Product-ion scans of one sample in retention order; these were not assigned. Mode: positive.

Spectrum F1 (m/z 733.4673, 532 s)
119.057 (1) 182.035 (1) 184.053 (8) 185.112 (1) 231.121 (1) 321.304 (3) 322.310 (1) 325.262 (1) 329.202 (2) 361.264 (2) 369.195 (19) 370.199 (4) 387.207 (2) 428.371 (2) 429.219 (9) 430.222 (3) 449.261 (4) 450.265 (1) 673.448 (5) 674.449 (3) 730.604 (1) 733.467 (100)

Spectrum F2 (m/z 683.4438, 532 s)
84.994 (2) 297.173 (2) 339.185 (2) 351.181 (2) 353.200 (33) 354.202 (8) 369.196 (18) 370.199 (5) 371.207 (2) 387.215 (3) 399.206 (2) 429.217 (8) 556.467 (5) 574.482 (5) 575.488 (2) 623.425 (3) 624.422 (3) 625.442 (7) 626.446 (3) 681.416 (2) 681.490 (6) 683.443 (100)

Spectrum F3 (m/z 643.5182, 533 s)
95.053 (2) 97.069 (2) 119.057 (2) 126.004 (2) 133.075 (2) 245.210 (3) 256.249 (3) 262.239 (56) 263.242 (12) 280.251 (18) 281.254 (4) 334.300 (4) 500.480 (87) 501.483 (34) 502.488 (6) 518.491 (100) 519.494 (37) 520.498 (7) 625.505 (5) 626.510 (2) 640.515 (2) 641.430 (3)

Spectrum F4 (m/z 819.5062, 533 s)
86.063 (1) 146.957 (4) 184.052 (15) 185.056 (1) 333.233 (1) 353.200 (2) 431.253 (1) 517.275 (15) 518.279 (5) 543.292 (8) 544.296 (2) 591.495 (1) 613.558 (2) 614.562 (1) 635.539 (5) 636.544 (2) 759.533 (14) 760.537 (7) 761.479 (10) 762.482 (5) 763.491 (1) 819.506 (100)

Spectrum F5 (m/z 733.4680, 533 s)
133.074 (4) 182.037 (5) 184.053 (51) 301.203 (4) 321.303 (20) 322.308 (7) 325.263 (11) 339.185 (10) 340.186 (4) 361.266 (15) 369.194 (17) 370.197 (6) 428.368 (11) 429.221 (13) 430.223 (6) 449.263 (15) 450.266 (7) 673.446 (5) 730.535 (4) 730.598 (6) 731.465 (6) 733.469 (100)

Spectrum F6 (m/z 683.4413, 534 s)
137.034 (6) 169.973 (5) 339.184 (3) 353.200 (33) 354.204 (9) 355.179 (4) 369.194 (21) 370.200 (6) 399.207 (5) 409.262 (4) 429.220 (12) 430.223 (3) 432.252 (3) 556.472 (3) 574.483 (3) 623.423 (6) 625.437 (13) 626.441 (3) 680.581 (3) 681.455 (6) 681.581 (3) 683.447 (100)

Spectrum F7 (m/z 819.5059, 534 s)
86.063 (3) 146.957 (11) 184.052 (42) 353.200 (4) 495.294 (2) 517.274 (19) 518.276 (6) 543.292 (9) 591.498 (2) 613.555 (4) 635.537 (12) 636.539 (5) 687.485 (2) 759.534 (36) 760.535 (18) 761.478 (13) 761.534 (5) 762.483 (6) 799.601 (2) 816.605 (3) 817.611 (4) 819.506 (100)

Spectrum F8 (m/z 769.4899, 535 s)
86.063 (1) 104.076 (1) 124.973 (2) 175.053 (4) 177.069 (2) 184.052 (100) 185.056 (6) 213.916 (2) 493.273 (7) 494.274 (3) 507.165 (1) 517.274 (11) 518.281 (3) 625.516 (4) 626.524 (2) 709.509 (2) 730.409 (1) 744.385 (1) 766.481 (2) 767.507 (2) 767.568 (1) 769.489 (65)

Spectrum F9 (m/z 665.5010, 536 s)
101.941 (2) 129.975 (16) 137.033 (3) 147.988 (88) 148.992 (2) 175.054 (2) 282.265 (2) 300.279 (9) 311.282 (2) 359.211 (8) 360.216 (3) 500.476 (4) 538.517 (22) 539.519 (9) 540.473 (87) 541.476 (34) 542.481 (7) 558.485 (89) 559.487 (37) 560.494 (7) 663.460 (11) 665.500 (100)

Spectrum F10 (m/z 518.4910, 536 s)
81.035 (3) 83.051 (5) 91.021 (4) 93.037 (5) 95.054 (7) 96.050 (4) 97.070 (6) 105.039 (4) 111.088 (3) 119.060 (5) 133.074 (7) 245.212 (4) 256.249 (6) 262.239 (25) 263.243 (5) 280.250 (43) 281.257 (12) 334.301 (9) 500.480 (100) 501.482 (41) 502.488 (7) 518.490 (46)

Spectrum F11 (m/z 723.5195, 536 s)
104.075 (1) 175.052 (2) 184.052 (11) 262.239 (2) 467.273 (8) 468.275 (3) 469.278 (1) 500.480 (5) 501.483 (2) 518.492 (5) 519.493 (1) 585.518 (2) 639.424 (1) 661.518 (3) 662.525 (1) 663.502 (1) 689.410 (1) 720.487 (2) 720.591 (2) 721.503 (9) 721.589 (1) 723.520 (100)

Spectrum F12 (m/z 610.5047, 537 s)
84.995 (9) 95.053 (6) 109.069 (3) 121.074 (2) 123.090 (2) 144.076 (5) 149.108 (2) 151.123 (9) 157.028 (2) 175.126 (5) 193.138 (7) 239.220 (3) 257.232 (5) 295.178 (28) 296.182 (6) 354.251 (2) 355.180 (5) 357.192 (2) 359.213 (2) 581.421 (2) 607.440 (2) 610.504 (100)

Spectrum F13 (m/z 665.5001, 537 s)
101.941 (3) 129.976 (17) 147.989 (83) 166.000 (3) 262.240 (2) 282.268 (3) 300.278 (6) 311.286 (3) 359.208 (2) 500.480 (2) 518.489 (3) 538.516 (22) 539.520 (9) 540.473 (89) 541.476 (34) 542.480 (7) 558.484 (91) 559.487 (38) 560.488 (6) 605.454 (2) 663.463 (4) 665.499 (100)

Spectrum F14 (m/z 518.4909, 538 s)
79.019 (5) 81.034 (3) 83.051 (4) 93.038 (4) 95.053 (4) 97.069 (5) 105.038 (6) 107.056 (6) 109.071 (6) 119.057 (6) 133.074 (6) 147.092 (4) 256.251 (5) 262.240 (20) 263.239 (5) 280.251 (41) 281.256 (8) 334.296 (9) 500.478 (100) 501.484 (30) 502.491 (9) 518.490 (35)

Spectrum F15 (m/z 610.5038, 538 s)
84.995 (17) 95.053 (5) 109.072 (4) 123.089 (3) 133.075 (2) 144.076 (3) 151.124 (8) 157.026 (2) 165.140 (3) 175.126 (5) 193.139 (13) 194.143 (3) 239.219 (4) 257.232 (5) 295.178 (33) 296.182 (7) 355.183 (3) 357.190 (3) 359.211 (2) 607.421 (2) 608.437 (2) 610.503 (100)

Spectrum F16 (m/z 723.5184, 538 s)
95.053 (2) 104.076 (4) 175.054 (5) 184.052 (23) 185.057 (2) 185.087 (3) 262.240 (6) 465.258 (3) 467.270 (11) 468.271 (4) 469.276 (2) 500.482 (7) 501.485 (4) 518.489 (9) 519.493 (2) 585.522 (4) 658.549 (2) 661.515 (3) 720.481 (19) 720.582 (3) 721.501 (19) 723.520 (100)

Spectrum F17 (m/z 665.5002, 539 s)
129.975 (17) 137.032 (3) 147.988 (91) 148.991 (3) 262.239 (2) 282.266 (3) 300.278 (7) 311.284 (3) 500.483 (3) 518.493 (3) 538.518 (26) 539.521 (10) 540.473 (89) 541.477 (34) 542.479 (6) 558.485 (94) 559.488 (36) 560.490 (6) 605.454 (3) 607.412 (2) 663.461 (4) 665.499 (100)

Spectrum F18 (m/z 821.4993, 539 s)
86.063 (4) 146.957 (18) 184.052 (58) 353.200 (83) 354.203 (20) 431.250 (47) 432.253 (14) 613.556 (9) 614.559 (5) 635.538 (20) 636.543 (10) 687.483 (5) 759.533 (52) 760.536 (35) 761.478 (100) 762.480 (56) 763.483 (16) 764.499 (4) 818.608 (37) 819.510 (5) 819.609 (28) 821.501 (17)

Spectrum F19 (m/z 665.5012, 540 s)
129.976 (19) 137.033 (17) 138.037 (3) 147.988 (88) 175.053 (4) 177.069 (6) 189.071 (5) 203.089 (4) 282.269 (4) 300.279 (7) 311.285 (4) 411.283 (7) 538.518 (28) 539.523 (13) 540.473 (86) 541.477 (37) 542.480 (6) 558.485 (94) 559.487 (40) 560.493 (7) 663.462 (5) 665.500 (100)

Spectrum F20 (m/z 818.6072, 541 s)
86.063 (7) 104.076 (12) 146.956 (23) 184.052 (67) 185.055 (5) 353.198 (9) 431.250 (6) 613.555 (15) 614.560 (6) 635.540 (29) 636.541 (12) 759.533 (100) 760.536 (48) 761.479 (13) 761.543 (11) 762.480 (5) 798.592 (24) 799.599 (16) 800.593 (4) 815.561 (6) 816.602 (48) 818.605 (86)

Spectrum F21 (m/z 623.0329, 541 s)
262.238 (18) 289.930 (4) 331.943 (8) 351.949 (5) 369.198 (4) 393.963 (15) 413.972 (12) 415.966 (10) 455.982 (12) 457.980 (4) 475.990 (18) 477.985 (33) 500.482 (6) 540.003 (78) 541.006 (7) 558.015 (23) 623.031 (100)

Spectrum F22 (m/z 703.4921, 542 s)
137.033 (1) 184.054 (1) 280.132 (1) 315.221 (1) 397.193 (1) 399.204 (1) 400.331 (1) 449.262 (1) 450.266 (1) 451.277 (27) 452.281 (8) 453.282 (1) 700.554 (1) 701.472 (7) 703.492 (100)

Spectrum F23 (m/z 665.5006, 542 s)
109.071 (5) 129.976 (19) 137.034 (43) 147.989 (93) 175.054 (9) 177.070 (10) 189.070 (8) 203.087 (9) 215.088 (5) 271.158 (5) 300.277 (8) 411.283 (18) 412.287 (4) 538.515 (24) 539.522 (10) 540.474 (83) 541.477 (30) 542.481 (6) 558.485 (98) 559.488 (36) 560.490 (7) 665.499 (100)

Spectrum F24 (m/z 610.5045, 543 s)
84.995 (13) 95.053 (7) 109.071 (6) 123.089 (2) 144.077 (4) 151.124 (6) 157.025 (2) 165.141 (4) 175.125 (4) 193.138 (16) 239.220 (3) 257.232 (5) 267.146 (3) 295.177 (45) 296.182 (7) 297.187 (3) 353.167 (2) 355.178 (6) 357.196 (8) 359.209 (2) 551.424 (2) 610.504 (100)

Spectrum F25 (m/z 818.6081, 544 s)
85.066 (4) 86.063 (6) 104.076 (11) 132.074 (4) 146.957 (26) 184.053 (63) 613.555 (14) 614.560 (8) 635.538 (32) 636.544 (16) 637.546 (4) 687.482 (4) 759.532 (100) 760.538 (58) 761.475 (4) 761.542 (14) 798.593 (23) 799.598 (11) 800.596 (4) 815.562 (5) 816.603 (50) 818.607 (84)

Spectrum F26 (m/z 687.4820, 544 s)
137.033 (1) 151.961 (1) 169.973 (5) 184.051 (1) 352.189 (2) 353.200 (1) 354.205 (1) 355.217 (1) 356.186 (1) 369.195 (3) 371.211 (11) 372.215 (3) 431.236 (11) 432.242 (3) 625.438 (3) 626.441 (2) 627.458 (14) 628.463 (6) 629.468 (2) 684.452 (4) 685.446 (8) 687.481 (100)

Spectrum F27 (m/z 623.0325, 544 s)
262.237 (10) 331.944 (9) 333.944 (4) 339.183 (4) 351.951 (6) 355.179 (4) 369.195 (10) 370.267 (4) 393.964 (17) 413.971 (9) 415.967 (12) 455.982 (14) 457.979 (6) 475.989 (16) 477.985 (32) 540.004 (74) 541.008 (8) 558.014 (27) 621.411 (6) 623.031 (100)

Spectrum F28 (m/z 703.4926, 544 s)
239.222 (2) 285.228 (9) 313.263 (6) 377.200 (3) 378.208 (2) 397.184 (2) 399.207 (2) 400.338 (2) 446.329 (2) 449.261 (20) 450.264 (5) 451.275 (7) 452.282 (3) 523.468 (4) 601.424 (4) 602.424 (2) 629.422 (8) 630.421 (3) 700.487 (4) 700.545 (3) 701.477 (100) 703.491 (38)

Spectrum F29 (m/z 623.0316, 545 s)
84.994 (4) 207.155 (6) 262.238 (10) 289.931 (6) 290.919 (5) 291.924 (5) 331.946 (9) 333.940 (4) 351.951 (6) 355.177 (5) 369.195 (9) 393.965 (19) 413.971 (12) 415.968 (12) 455.984 (14) 457.978 (6) 475.991 (21) 477.986 (30) 540.005 (93) 541.006 (9) 558.015 (31) 623.032 (100)

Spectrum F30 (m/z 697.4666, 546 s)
137.034 (1) 159.092 (1) 175.053 (1) 213.107 (1) 269.176 (1) 297.175 (1) 329.203 (1) 343.184 (1) 369.195 (16) 370.199 (4) 387.207 (3) 428.363 (1) 429.220 (9) 430.220 (2) 449.265 (2) 467.275 (1) 629.418 (1) 637.444 (5) 638.448 (3) 694.524 (7) 695.523 (5) 697.467 (100)

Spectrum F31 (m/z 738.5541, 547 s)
95.053 (16) 243.195 (30) 260.223 (100) 261.227 (22) 278.236 (28) 280.251 (71) 281.254 (15) 376.313 (32) 394.325 (21) 449.262 (31) 450.265 (16) 467.272 (17) 494.471 (12) 510.465 (15) 522.464 (34) 523.467 (13) 540.476 (32) 541.479 (18) 558.485 (42) 559.491 (21) 735.494 (19) 736.521 (11)

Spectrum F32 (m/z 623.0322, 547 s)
84.995 (7) 165.142 (11) 189.144 (6) 207.156 (10) 262.239 (9) 289.929 (5) 291.143 (5) 331.944 (9) 351.951 (6) 369.196 (7) 373.957 (5) 393.964 (17) 413.974 (12) 415.965 (13) 455.983 (14) 457.981 (6) 475.989 (16) 477.986 (32) 540.004 (74) 541.006 (10) 558.016 (25) 623.031 (100)

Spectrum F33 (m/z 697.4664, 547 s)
104.077 (9) 132.074 (5) 137.031 (5) 175.059 (3) 187.129 (3) 193.067 (3) 201.073 (2) 277.167 (3) 279.163 (2) 355.059 (5) 367.186 (2) 369.198 (15) 370.200 (7) 387.204 (4) 410.221 (2) 429.218 (11) 637.430 (6) 638.446 (4) 694.527 (28) 695.429 (3) 695.532 (19) 697.468 (100)

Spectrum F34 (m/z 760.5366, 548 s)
175.053 (1) 184.052 (12) 185.055 (1) 346.264 (2) 349.190 (2) 353.201 (5) 354.198 (1) 433.266 (2) 507.164 (1) 598.478 (2) 599.493 (1) 689.488 (1) 703.493 (1) 729.408 (1) 757.520 (1) 757.580 (2) 758.579 (1) 758.637 (1) 760.537 (100)

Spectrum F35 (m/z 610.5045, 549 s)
84.994 (25) 95.054 (6) 109.071 (6) 123.089 (4) 144.075 (6) 151.124 (4) 157.026 (6) 165.140 (4) 177.140 (3) 193.138 (13) 195.154 (5) 257.232 (6) 267.145 (12) 295.177 (31) 296.183 (8) 297.194 (15) 298.197 (3) 353.164 (4) 355.180 (41) 356.184 (8) 357.193 (4) 610.503 (100)

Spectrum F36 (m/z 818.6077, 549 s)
86.063 (8) 104.076 (9) 132.076 (5) 146.957 (30) 184.052 (57) 185.056 (3) 613.557 (15) 614.560 (6) 635.539 (35) 636.541 (12) 637.539 (3) 687.478 (2) 757.459 (2) 759.534 (100) 760.536 (59) 761.540 (11) 798.591 (14) 799.598 (9) 800.598 (4) 815.629 (3) 816.603 (51) 818.607 (78)

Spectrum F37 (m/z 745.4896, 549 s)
137.033 (2) 175.054 (2) 184.052 (100) 185.056 (6) 428.365 (5) 469.271 (1) 493.274 (7) 494.281 (2) 500.480 (1) 518.492 (3) 682.506 (1) 687.485 (3) 688.484 (1) 741.594 (2) 742.527 (2) 742.592 (8) 743.503 (2) 743.601 (3) 745.489 (39)

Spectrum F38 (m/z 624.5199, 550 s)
84.994 (2) 95.053 (1) 109.070 (1) 165.141 (3) 189.144 (2) 207.156 (3) 262.240 (2) 289.929 (1) 309.195 (1) 331.944 (2) 351.952 (1) 393.965 (3) 413.972 (2) 415.969 (2) 455.984 (3) 475.988 (3) 477.984 (6) 540.005 (13) 541.005 (2) 558.015 (5) 622.029 (100) 624.520 (27)

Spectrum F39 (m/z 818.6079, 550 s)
86.062 (6) 104.076 (11) 132.075 (5) 146.957 (27) 184.052 (68) 185.056 (3) 613.552 (14) 614.562 (8) 615.568 (2) 635.536 (27) 636.542 (14) 637.545 (4) 757.468 (2) 759.532 (100) 760.537 (53) 761.538 (14) 762.542 (2) 798.590 (18) 799.597 (8) 815.587 (3) 816.605 (46) 818.607 (85)

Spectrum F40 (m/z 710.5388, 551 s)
84.993 (3) 109.072 (2) 133.076 (2) 135.090 (2) 184.052 (8) 262.240 (2) 390.292 (4) 392.306 (4) 393.316 (2) 408.299 (3) 409.306 (2) 454.292 (4) 646.540 (33) 647.545 (10) 648.547 (3) 707.169 (7) 707.503 (4) 707.588 (2) 708.170 (10) 708.536 (3) 708.614 (2) 710.538 (100)

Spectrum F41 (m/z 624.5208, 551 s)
84.994 (2) 95.053 (1) 109.071 (1) 144.076 (1) 165.141 (4) 189.143 (2) 207.156 (5) 262.238 (1) 309.195 (2) 331.943 (1) 369.197 (2) 393.963 (3) 413.970 (2) 415.970 (2) 455.983 (3) 475.991 (3) 477.986 (4) 540.005 (13) 541.005 (2) 558.016 (4) 622.029 (100) 624.520 (37)

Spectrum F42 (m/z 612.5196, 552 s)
84.994 (23) 95.053 (4) 97.069 (2) 109.070 (3) 137.107 (2) 144.077 (5) 157.026 (6) 177.143 (5) 193.138 (3) 195.154 (7) 239.222 (5) 257.233 (4) 267.146 (9) 295.178 (9) 296.180 (2) 297.193 (25) 298.197 (5) 355.180 (5) 357.194 (4) 609.420 (2) 610.504 (48) 612.519 (100)

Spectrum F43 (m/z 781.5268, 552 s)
184.052 (92) 185.055 (4) 213.147 (2) 231.158 (2) 305.199 (3) 313.262 (13) 314.267 (2) 465.259 (9) 466.259 (3) 525.281 (38) 526.283 (13) 527.288 (3) 543.449 (1) 629.473 (2) 718.487 (2) 719.496 (2) 721.502 (3) 722.511 (1) 766.576 (7) 767.583 (3) 779.509 (6) 781.526 (100)

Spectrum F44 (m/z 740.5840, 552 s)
133.075 (3) 135.089 (3) 137.034 (4) 184.052 (29) 293.270 (4) 313.262 (10) 361.265 (3) 428.367 (3) 450.267 (3) 451.275 (3) 467.271 (17) 468.277 (7) 481.255 (4) 489.244 (4) 497.307 (10) 613.551 (5) 614.556 (3) 679.467 (3) 685.470 (3) 737.507 (26) 738.511 (14) 740.585 (100)

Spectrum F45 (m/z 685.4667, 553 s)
137.070 (1) 187.091 (1) 213.109 (1) 231.123 (1) 297.173 (1) 315.184 (1) 329.201 (2) 343.179 (1) 369.196 (18) 370.200 (4) 371.203 (1) 387.207 (2) 429.220 (10) 430.223 (2) 625.444 (5) 626.448 (2) 685.467 (100)

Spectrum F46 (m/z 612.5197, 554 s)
84.994 (19) 95.054 (2) 97.069 (1) 109.072 (2) 121.073 (1) 123.089 (2) 144.077 (4) 157.026 (3) 177.142 (5) 193.139 (3) 195.154 (7) 239.220 (4) 257.234 (5) 267.145 (6) 295.179 (5) 297.194 (23) 298.197 (4) 355.178 (5) 356.272 (1) 357.195 (2) 610.504 (31) 612.519 (100)

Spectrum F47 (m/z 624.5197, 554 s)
84.995 (2) 95.053 (2) 109.072 (2) 144.077 (1) 163.125 (2) 165.141 (5) 189.143 (2) 207.156 (5) 257.234 (1) 309.193 (2) 331.943 (1) 393.963 (3) 413.970 (1) 415.965 (2) 455.982 (2) 475.990 (3) 477.985 (4) 540.004 (12) 541.006 (2) 558.014 (4) 622.029 (100) 624.520 (42)

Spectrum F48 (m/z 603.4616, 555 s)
127.048 (16) 169.079 (38) 171.095 (27) 185.075 (24) 187.090 (16) 195.096 (45) 197.077 (81) 213.109 (75) 223.094 (16) 231.121 (20) 237.147 (24) 245.136 (16) 253.143 (35) 255.158 (20) 269.176 (21) 279.161 (86) 280.165 (20) 297.172 (77) 311.190 (44) 329.201 (100) 330.203 (19) 347.212 (27)

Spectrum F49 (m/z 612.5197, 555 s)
84.994 (18) 95.053 (3) 97.069 (2) 144.076 (4) 157.026 (3) 177.142 (5) 195.154 (7) 239.220 (4) 257.234 (4) 267.145 (5) 295.178 (3) 297.194 (24) 298.197 (5) 311.185 (3) 337.168 (4) 355.179 (45) 356.182 (11) 356.271 (2) 357.189 (2) 593.417 (2) 610.505 (23) 612.519 (100)

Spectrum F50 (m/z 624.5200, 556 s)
84.994 (3) 95.054 (2) 109.072 (1) 144.076 (1) 163.125 (1) 165.141 (5) 189.143 (2) 207.156 (5) 309.195 (2) 331.945 (2) 368.271 (1) 393.963 (3) 413.972 (2) 415.966 (2) 455.983 (2) 475.989 (3) 477.986 (5) 540.005 (12) 541.005 (2) 558.015 (4) 622.028 (100) 624.520 (43)

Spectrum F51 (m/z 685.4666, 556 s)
213.109 (1) 231.123 (1) 297.173 (1) 329.201 (1) 343.180 (1) 369.196 (20) 370.199 (5) 371.202 (1) 387.208 (2) 388.210 (1) 429.220 (9) 430.223 (2) 625.444 (6) 626.448 (2) 682.601 (1) 685.466 (100)

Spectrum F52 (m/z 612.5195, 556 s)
84.995 (17) 95.054 (2) 97.069 (2) 144.076 (5) 157.026 (3) 177.142 (7) 195.154 (7) 239.221 (4) 257.234 (4) 267.144 (5) 295.180 (2) 297.194 (25) 298.198 (5) 311.187 (6) 337.167 (8) 355.179 (92) 356.183 (20) 356.271 (2) 357.189 (4) 593.416 (3) 610.504 (22) 612.519 (100)

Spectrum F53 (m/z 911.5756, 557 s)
104.076 (2) 184.053 (6) 259.155 (2) 313.262 (2) 415.168 (3) 471.232 (2) 515.255 (3) 527.298 (4) 581.234 (2) 591.255 (7) 592.265 (2) 611.431 (2) 655.334 (2) 659.365 (7) 660.366 (2) 685.466 (7) 686.473 (2) 869.563 (2) 909.626 (3) 909.713 (2) 909.778 (2) 911.576 (100)

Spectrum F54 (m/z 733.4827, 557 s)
135.090 (1) 184.052 (12) 295.192 (2) 321.304 (6) 325.264 (3) 339.184 (41) 340.186 (7) 361.264 (3) 417.270 (3) 428.370 (1) 432.319 (1) 449.261 (2) 450.268 (2) 465.259 (3) 467.273 (7) 715.468 (2) 716.467 (1) 730.508 (2) 730.589 (2) 731.481 (2) 731.545 (2) 733.483 (100)

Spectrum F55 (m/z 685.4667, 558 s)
137.072 (1) 169.079 (1) 187.091 (1) 197.076 (1) 213.109 (1) 231.120 (1) 297.173 (1) 329.201 (2) 343.179 (1) 369.196 (20) 370.198 (5) 371.201 (1) 387.208 (3) 388.212 (1) 429.219 (11) 430.222 (3) 431.226 (1) 625.444 (6) 626.445 (3) 627.452 (1) 685.466 (100)

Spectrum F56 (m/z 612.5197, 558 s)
84.994 (17) 95.053 (2) 97.069 (1) 144.077 (3) 157.025 (1) 177.141 (5) 195.155 (7) 239.221 (4) 257.233 (3) 267.145 (4) 275.245 (1) 297.194 (25) 298.197 (5) 311.186 (2) 337.167 (5) 355.179 (44) 356.183 (10) 356.271 (2) 357.190 (2) 593.418 (2) 610.504 (14) 612.519 (100)

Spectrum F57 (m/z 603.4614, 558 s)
169.079 (49) 171.094 (22) 173.073 (24) 173.111 (26) 195.097 (49) 197.077 (90) 213.109 (95) 223.096 (23) 225.057 (74) 245.136 (24) 253.143 (43) 279.160 (59) 297.172 (81) 311.192 (52) 329.200 (82) 345.197 (24) 347.212 (21) 493.278 (40) 545.377 (42) 600.457 (35) 601.444 (100) 603.461 (59)

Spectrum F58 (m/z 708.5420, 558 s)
175.053 (49) 184.053 (39) 329.204 (34) 369.194 (65) 390.289 (69) 391.295 (18) 403.229 (16) 429.216 (51) 433.229 (19) 452.291 (18) 454.296 (55) 455.297 (25) 645.530 (18) 646.535 (100) 647.539 (31) 651.466 (21) 705.419 (23) 705.497 (92) 705.587 (35) 706.430 (22) 706.505 (88) 706.603 (26)

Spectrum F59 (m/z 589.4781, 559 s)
121.071 (5) 133.075 (4) 147.092 (5) 159.094 (4) 195.080 (11) 272.184 (14) 273.188 (5) 290.196 (5) 331.178 (42) 332.182 (5) 333.188 (7) 336.187 (33) 337.168 (17) 339.183 (5) 528.436 (68) 529.440 (17) 573.446 (6) 586.443 (6) 587.225 (10) 587.427 (100) 587.546 (42) 589.475 (72)

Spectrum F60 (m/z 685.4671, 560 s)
213.110 (1) 279.158 (1) 297.175 (1) 308.138 (1) 350.298 (2) 369.196 (13) 370.199 (4) 371.206 (1) 387.209 (1) 429.219 (21) 430.224 (6) 431.226 (1) 432.257 (1) 625.446 (3) 626.447 (2) 627.448 (1) 628.463 (1) 682.499 (2) 682.602 (4) 683.490 (3) 683.605 (2) 685.466 (100)

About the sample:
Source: Lobophytum sp.
MS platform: maXis
Study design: Extracts of soft corals of the genus Lobophytum collected at Sabang Island were profiled by LC-MS/MS for diterpenes (cembranoids) and analysed by molecular networking.
Material: soft coral extract
Dataset: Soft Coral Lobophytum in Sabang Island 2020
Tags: Soft Coral, Diterpene, Cembranoids
